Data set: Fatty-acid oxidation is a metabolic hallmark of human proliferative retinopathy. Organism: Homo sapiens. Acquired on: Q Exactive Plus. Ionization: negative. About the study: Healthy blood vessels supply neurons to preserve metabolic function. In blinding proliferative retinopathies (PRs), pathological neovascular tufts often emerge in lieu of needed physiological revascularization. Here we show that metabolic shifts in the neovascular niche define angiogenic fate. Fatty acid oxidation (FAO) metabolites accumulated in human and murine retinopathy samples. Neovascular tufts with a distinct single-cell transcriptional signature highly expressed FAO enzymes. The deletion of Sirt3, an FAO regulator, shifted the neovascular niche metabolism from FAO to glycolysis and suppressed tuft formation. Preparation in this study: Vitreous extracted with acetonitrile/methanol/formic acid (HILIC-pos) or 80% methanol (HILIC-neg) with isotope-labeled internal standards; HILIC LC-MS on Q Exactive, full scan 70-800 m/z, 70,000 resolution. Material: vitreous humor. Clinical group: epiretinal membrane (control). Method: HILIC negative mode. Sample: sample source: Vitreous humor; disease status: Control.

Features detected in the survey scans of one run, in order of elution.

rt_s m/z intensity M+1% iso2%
243 366.910 3.2e5 - -
243 99.227 2.1e5 - -
243 311.894 2.1e5 - -
243 132.996 1.9e5 - -
243 210.939 1.6e5 - -
244 424.880 1.9e5 - -
244 418.978 1.9e5 - -
244 149.995 1.4e5 - -
244 442.890 1.6e5 - -
244 203.068 1.5e5 - -
244 142.973 1.7e6 - -
244 156.878 2.4e5 - -
244 214.082 1.6e5 - -
244 145.931 1.5e5 - -
244 342.002 1.5e5 - -
244 147.928 1.4e5 - -
244 150.988 1.4e5 - -
244 123.949 5.0e5 - -
244 205.887 4.2e5 - -
244 255.932 2.0e5 - -
244 361.939 2.0e5 - -
244 331.961 1.9e5 - -
244 91.967 1.9e5 - -
245 203.890 3.4e5 - -
245 90.993 2.8e5 - -
245 146.867 3.1e5 - -
245 359.942 2.1e5 - -
245 313.891 1.7e5 - -
245 72.943 1.0e6 - -
245 198.935 6.3e5 - -
245 250.976 1.6e5 - -
245 70.946 1.3e6 - -
245 130.902 4.6e5 - -
245 128.905 4.0e5 - -
245 370.869 2.5e5 - -
246 195.976 1.1e6 - -
246 128.892 8.8e5 - -
246 149.046 2.8e5 - -
246 73.029 1.6e5 - -
246 330.962 1.6e5 - -
246 300.040 1.5e5 - -
246 140.976 1.9e6 - -
246 217.083 6.5e5 15 -
246 197.973 5.3e5 - -
246 106.923 2.7e5 - -
246 467.945 2.4e5 - -
246 306.938 2.4e5 - -
246 248.979 2.2e5 - -
246 333.440 2.1e5 - -
246 127.944 1.8e5 - -
246 303.980 1.7e5 - -
246 251.938 1.5e5 - -
246 142.973 1.8e6 - -
246 72.943 1.2e6 - -
246 87.973 1.2e6 - -
246 193.979 8.7e5 - -
246 200.932 8.2e5 - -
246 89.970 8.2e5 - -
246 144.970 6.3e5 - -
246 268.901 6.2e5 - -
246 125.946 5.1e5 - -
246 152.996 4.2e5 - -
246 202.929 4.1e5 - -
246 332.959 2.0e5 - -
246 187.973 2.0e5 - -
246 258.890 1.9e5 - -
246 335.437 1.9e5 - -
246 328.485 1.7e5 - -
246 246.982 1.6e5 - -
246 269.901 1.5e5 - -
246 311.912 1.4e5 - -
247 234.922 5.3e5 - -
247 253.935 2.5e5 - -
247 74.940 2.4e5 - -
247 308.935 2.3e5 - -
247 174.962 1.6e5 - -
247 108.920 2.1e5 - -
247 99.926 1.6e5 - -
247 359.461 1.5e5 - -
247 246.941 4.6e5 - -
247 132.996 1.5e5 - -
247 174.955 5.7e5 - -
247 258.921 4.1e5 - -
247 270.898 3.2e5 - -
247 310.912 2.8e5 - -
247 301.983 2.0e5 - -
247 256.893 1.4e5 - -
248 133.051 6.9e5 - -
248 94.928 3.6e5 - -
248 147.049 2.3e5 - -
248 74.025 3.3e5 - -
248 144.870 3.1e5 - -
248 155.947 3.0e5 - -
248 186.974 1.5e6 - -
248 128.892 1.1e6 - -
248 173.958 8.2e5 - -
248 287.912 5.2e5 13 -
248 292.946 4.0e5 - -
248 168.963 2.6e5 - -
248 188.971 1.5e5 - -
